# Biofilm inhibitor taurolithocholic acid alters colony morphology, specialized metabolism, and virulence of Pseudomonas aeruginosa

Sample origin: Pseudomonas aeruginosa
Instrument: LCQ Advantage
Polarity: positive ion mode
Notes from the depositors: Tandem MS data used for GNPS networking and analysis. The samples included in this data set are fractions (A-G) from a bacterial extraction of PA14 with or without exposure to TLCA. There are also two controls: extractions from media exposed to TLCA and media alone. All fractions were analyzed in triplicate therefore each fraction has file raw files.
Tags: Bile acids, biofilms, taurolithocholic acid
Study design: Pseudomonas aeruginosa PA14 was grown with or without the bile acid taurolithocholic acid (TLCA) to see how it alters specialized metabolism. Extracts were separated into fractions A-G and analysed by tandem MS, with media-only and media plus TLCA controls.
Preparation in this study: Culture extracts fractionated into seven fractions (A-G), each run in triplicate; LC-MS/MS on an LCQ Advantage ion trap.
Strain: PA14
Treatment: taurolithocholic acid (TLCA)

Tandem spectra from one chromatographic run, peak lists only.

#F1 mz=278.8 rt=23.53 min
80.9 / 1
108.5 / 1
149.0 / 37
166.1 / 13
166.8 / 100
198.2 / 2
203.6 / 2
204.6 / 17
209.2 / 5
221.8 / 1
232.8 / 2
246.4 / 3
250.9 / 2
258.9 / 1
261.0 / 4
264.5 / 5

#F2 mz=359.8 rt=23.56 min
119.2 / 5
134.8 / 8
162.9 / 80
174.1 / 4
202.6 / 7
245.1 / 3
255.6 / 29
268.4 / 12
288.0 / 8
300.6 / 5
324.4 / 25
325.0 / 8
331.5 / 4
341.0 / 47
342.0 / 69
342.8 / 100
345.6 / 33
347.9 / 4
360.2 / 14

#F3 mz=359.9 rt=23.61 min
119.4 / 1
162.1 / 5
162.9 / 23
170.0 / 2
183.9 / 5
190.5 / 2
208.8 / 1
270.2 / 2
276.2 / 2
288.4 / 3
306.7 / 7
315.8 / 1
323.7 / 5
324.7 / 16
325.3 / 3
331.6 / 3
338.1 / 2
342.6 / 100
343.2 / 5

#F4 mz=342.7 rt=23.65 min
116.0 / 8
142.8 / 14
162.8 / 73
208.6 / 24
225.0 / 5
230.9 / 27
240.1 / 100
242.9 / 6
278.5 / 6
282.3 / 37
297.9 / 46
301.9 / 38
307.3 / 3
310.4 / 41
311.2 / 22
324.9 / 9
328.1 / 8
330.7 / 31

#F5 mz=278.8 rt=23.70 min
149.0 / 58
163.2 / 3
165.4 / 2
166.7 / 100
180.6 / 6
196.5 / 1
203.4 / 3
204.4 / 13
250.5 / 1
261.6 / 1

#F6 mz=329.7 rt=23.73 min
99.2 / 19
129.8 / 16
147.7 / 27
174.8 / 32
176.7 / 8
187.9 / 12
202.9 / 22
252.4 / 38
271.8 / 26
283.3 / 30
295.1 / 100
310.6 / 30
313.0 / 86
316.2 / 75

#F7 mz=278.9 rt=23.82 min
111.3 / 1
112.4 / 3
149.1 / 41
161.1 / 1
166.1 / 2
166.7 / 100
180.5 / 8
201.9 / 1
204.6 / 47
222.7 / 6
261.1 / 2
261.9 / 2
263.9 / 2

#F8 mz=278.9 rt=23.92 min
112.4 / 1
149.0 / 100
163.0 / 3
164.0 / 2
164.9 / 2
166.7 / 92
180.7 / 7
190.0 / 2
201.8 / 2
203.9 / 7
204.6 / 92
222.5 / 4
223.1 / 1
243.0 / 2
250.0 / 1
250.6 / 4
263.9 / 3
264.7 / 4
268.0 / 4

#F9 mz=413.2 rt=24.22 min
118.8 / 4
157.1 / 3
188.7 / 12
206.8 / 1
212.8 / 3
223.9 / 1
232.7 / 3
268.2 / 1
282.3 / 3
294.9 / 9
300.9 / 100
301.9 / 15
304.9 / 3
312.9 / 6
326.8 / 2
328.6 / 6
350.5 / 1
366.1 / 4
376.0 / 2
376.9 / 2
381.1 / 2
383.0 / 1
393.2 / 3
396.2 / 10
397.9 / 13
398.6 / 4
402.3 / 2
403.3 / 8
413.1 / 65

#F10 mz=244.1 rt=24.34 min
98.8 / 4
146.3 / 5
147.2 / 1
159.7 / 7
182.3 / 18
187.2 / 3
190.9 / 10
208.8 / 4
225.9 / 52
227.0 / 100
230.0 / 1

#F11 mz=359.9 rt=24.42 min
228.9 / 42
240.1 / 2
268.3 / 22
270.2 / 3
286.9 / 12
293.3 / 6
310.6 / 3
311.9 / 12
314.6 / 16
324.2 / 23
324.9 / 28
340.7 / 31
341.8 / 4
342.6 / 25
344.4 / 19
360.1 / 100

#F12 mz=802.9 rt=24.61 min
253.1 / 48
371.0 / 29
386.6 / 29
400.0 / 36
455.2 / 30
485.2 / 44
538.6 / 38
589.5 / 12
654.2 / 13
740.3 / 100
765.3 / 15
771.7 / 64
773.8 / 37
793.1 / 11
801.1 / 5
802.6 / 14

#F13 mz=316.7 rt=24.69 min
97.7 / 16
106.0 / 7
168.5 / 4
171.1 / 15
178.3 / 7
196.5 / 7
206.0 / 9
214.8 / 24
222.7 / 48
224.8 / 10
231.8 / 17
248.5 / 13
263.0 / 17
269.9 / 34
271.4 / 25
280.8 / 23
292.8 / 7
297.8 / 14
298.9 / 100
312.8 / 31
313.5 / 18
316.5 / 20

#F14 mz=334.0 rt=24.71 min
112.8 / 2
119.1 / 5
217.4 / 4
232.9 / 2
256.4 / 4
280.8 / 4
298.7 / 26
300.6 / 5
306.1 / 3
313.0 / 5
315.0 / 2
316.1 / 2
316.8 / 100
318.0 / 3
322.6 / 3

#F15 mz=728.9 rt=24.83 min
259.0 / 16
354.6 / 59
356.0 / 60
360.7 / 21
363.8 / 11
371.3 / 18
380.5 / 14
385.4 / 14
390.7 / 5
416.8 / 75
445.5 / 29
477.9 / 69
506.4 / 30
511.1 / 10
513.8 / 65
552.7 / 20
617.4 / 100
653.1 / 16
666.9 / 12
703.1 / 49
707.4 / 28
710.4 / 34
725.5 / 24

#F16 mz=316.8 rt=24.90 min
116.0 / 72
117.1 / 7
133.8 / 3
138.7 / 3
166.8 / 3
178.7 / 5
186.9 / 11
204.9 / 9
222.8 / 15
236.6 / 10
240.4 / 29
244.6 / 1
253.0 / 19
253.9 / 3
254.9 / 1
256.8 / 5
263.0 / 4
270.0 / 5
281.0 / 21
284.4 / 7
286.9 / 6
297.7 / 8
298.9 / 100
299.7 / 17
302.6 / 9
308.8 / 4
313.0 / 17

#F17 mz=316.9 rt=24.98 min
116.0 / 100
116.8 / 3
130.8 / 15
133.8 / 6
153.8 / 3
161.1 / 4
178.9 / 2
192.4 / 8
193.5 / 6
196.7 / 2
204.9 / 12
220.4 / 9
222.5 / 4
240.9 / 6
252.9 / 4
254.1 / 5
269.3 / 5
270.1 / 3
271.2 / 10
280.1 / 7
280.8 / 45
283.8 / 13
285.8 / 4
288.9 / 12
296.8 / 6
298.9 / 59
300.0 / 8
301.9 / 3
306.5 / 10
313.1 / 38
316.9 / 1

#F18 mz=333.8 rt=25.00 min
148.9 / 11
205.2 / 36
209.0 / 26
213.0 / 29
221.0 / 42
222.1 / 9
257.9 / 5
264.6 / 14
269.0 / 14
285.2 / 9
287.4 / 28
297.8 / 13
300.9 / 7
305.2 / 8
315.9 / 24
316.8 / 100
324.2 / 9
331.9 / 8

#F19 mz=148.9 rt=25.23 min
84.5 / 2
101.8 / 2
116.7 / 100
117.6 / 1
129.9 / 8
134.5 / 14

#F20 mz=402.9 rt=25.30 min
156.6 / 6
184.7 / 2
212.7 / 8
216.8 / 5
258.8 / 3
268.5 / 9
272.6 / 27
327.8 / 3
328.7 / 100
360.2 / 3
360.9 / 15

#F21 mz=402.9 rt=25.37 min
156.7 / 3
212.6 / 6
216.7 / 4
258.8 / 2
268.6 / 9
271.7 / 1
272.7 / 24
327.9 / 4
328.7 / 100
360.8 / 20

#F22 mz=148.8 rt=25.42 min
116.6 / 100
134.5 / 19

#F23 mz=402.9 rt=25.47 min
156.8 / 4
212.6 / 7
216.7 / 6
258.6 / 2
268.8 / 7
272.7 / 29
328.7 / 100
360.8 / 12
385.0 / 1

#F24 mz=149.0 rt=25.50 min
72.9 / 3
84.5 / 6
102.5 / 14
105.0 / 4
115.1 / 3
116.5 / 100
129.9 / 1
130.8 / 2
133.1 / 3
134.5 / 33
148.6 / 14

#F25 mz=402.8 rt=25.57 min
156.7 / 4
184.8 / 2
212.7 / 4
217.0 / 1
258.8 / 4
267.6 / 1
268.6 / 5
272.8 / 20
328.7 / 100
339.0 / 2
360.9 / 11
384.9 / 2

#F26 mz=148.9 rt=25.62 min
116.6 / 100
130.0 / 9
133.9 / 5
134.6 / 41

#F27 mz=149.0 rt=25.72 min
72.8 / 2
102.0 / 5
115.1 / 5
116.0 / 5
116.6 / 100
117.6 / 1
120.6 / 2
130.5 / 11
134.7 / 24

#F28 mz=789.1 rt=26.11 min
355.1 / 23
385.9 / 11
388.2 / 36
398.0 / 66
412.7 / 17
415.3 / 28
459.0 / 9
525.4 / 100
544.5 / 34
552.7 / 43
591.0 / 83
595.6 / 5
602.8 / 49
617.4 / 23
631.0 / 23
687.9 / 16
708.2 / 21
708.9 / 16
734.3 / 80
753.3 / 43
757.7 / 24
768.7 / 30
769.7 / 29
771.3 / 71

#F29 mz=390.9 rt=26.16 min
112.6 / 5
148.4 / 6
149.1 / 100
162.8 / 3
163.4 / 1
166.8 / 61
180.7 / 8
259.3 / 3
260.4 / 16
277.9 / 1
278.7 / 73
333.5 / 1
348.3 / 1

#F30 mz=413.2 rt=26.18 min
124.9 / 1
156.7 / 1
170.6 / 12
188.9 / 4
197.4 / 1
202.2 / 2
239.2 / 1
240.4 / 1
248.2 / 3
254.9 / 1
256.4 / 1
259.1 / 2
270.6 / 1
274.5 / 3
275.6 / 2
288.2 / 3
299.0 / 2
300.9 / 100
302.0 / 13
302.8 / 3
321.8 / 2
328.7 / 3
331.4 / 3
332.9 / 2
340.9 / 5
358.8 / 2
365.0 / 3
366.0 / 2
367.0 / 6
382.7 / 4
383.5 / 4
384.9 / 7
394.1 / 1
413.1 / 34

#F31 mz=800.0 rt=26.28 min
313.3 / 34
342.6 / 11
370.5 / 53
424.9 / 5
484.4 / 21
532.7 / 23
535.3 / 19
587.2 / 32
590.1 / 29
598.2 / 27
604.3 / 39
685.3 / 46
696.0 / 68
719.0 / 100
751.1 / 85
754.8 / 19
784.4 / 44
799.7 / 33

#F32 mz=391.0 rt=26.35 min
112.6 / 3
149.0 / 100
163.1 / 2
166.8 / 44
180.0 / 1
180.8 / 6
258.0 / 1
260.5 / 17
278.7 / 70

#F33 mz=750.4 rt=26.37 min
260.6 / 9
262.7 / 27
390.0 / 23
401.1 / 44
449.1 / 24
458.7 / 25
482.0 / 24
494.8 / 11
506.9 / 15
515.9 / 7
553.4 / 14
555.2 / 100
583.5 / 54
609.5 / 33
619.4 / 8
637.2 / 37
638.3 / 16
718.3 / 7
720.9 / 24
734.3 / 8
747.3 / 10
750.4 / 89

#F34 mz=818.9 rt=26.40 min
365.0 / 41
409.0 / 71
441.9 / 34
444.2 / 51
478.1 / 72
492.9 / 24
510.4 / 11
561.7 / 32
572.2 / 28
574.3 / 22
662.2 / 32
702.8 / 100
706.1 / 29
733.0 / 22
735.2 / 73
743.9 / 5
772.5 / 90
801.3 / 27
819.1 / 21

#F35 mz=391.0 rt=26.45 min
112.6 / 5
148.3 / 1
149.0 / 100
163.1 / 4
166.1 / 3
166.8 / 38
180.8 / 3
252.6 / 1
259.1 / 1
260.4 / 14
278.7 / 64
332.0 / 1

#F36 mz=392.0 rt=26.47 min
112.7 / 2
148.2 / 2
149.0 / 100
150.1 / 4
163.1 / 4
165.8 / 2
166.8 / 41
167.8 / 1
179.6 / 2
180.8 / 2
260.4 / 10
277.7 / 1
278.8 / 62
279.9 / 4

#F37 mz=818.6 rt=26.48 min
436.3 / 54
459.7 / 31
584.7 / 100
684.0 / 4
685.7 / 17
722.0 / 13
757.7 / 63
779.1 / 15

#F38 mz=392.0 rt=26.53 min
112.4 / 3
148.0 / 1
149.0 / 100
149.9 / 2
163.0 / 2
166.8 / 56
180.6 / 2
258.3 / 1
259.9 / 4
260.6 / 13
277.6 / 1
278.7 / 59
279.8 / 2

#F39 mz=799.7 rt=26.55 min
318.5 / 68
438.3 / 11
460.1 / 44
465.2 / 39
537.8 / 35
589.4 / 44
662.1 / 23
663.7 / 29
686.6 / 23
723.9 / 6
742.1 / 21
753.4 / 5
761.3 / 7
763.2 / 31
777.2 / 19
784.3 / 64
793.7 / 31
799.6 / 100

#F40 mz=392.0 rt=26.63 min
112.6 / 2
148.4 / 3
149.0 / 100
150.3 / 3
163.0 / 4
166.1 / 2
166.8 / 55
167.8 / 1
180.7 / 4
259.5 / 2
260.5 / 13
278.1 / 5
278.8 / 50
279.8 / 4
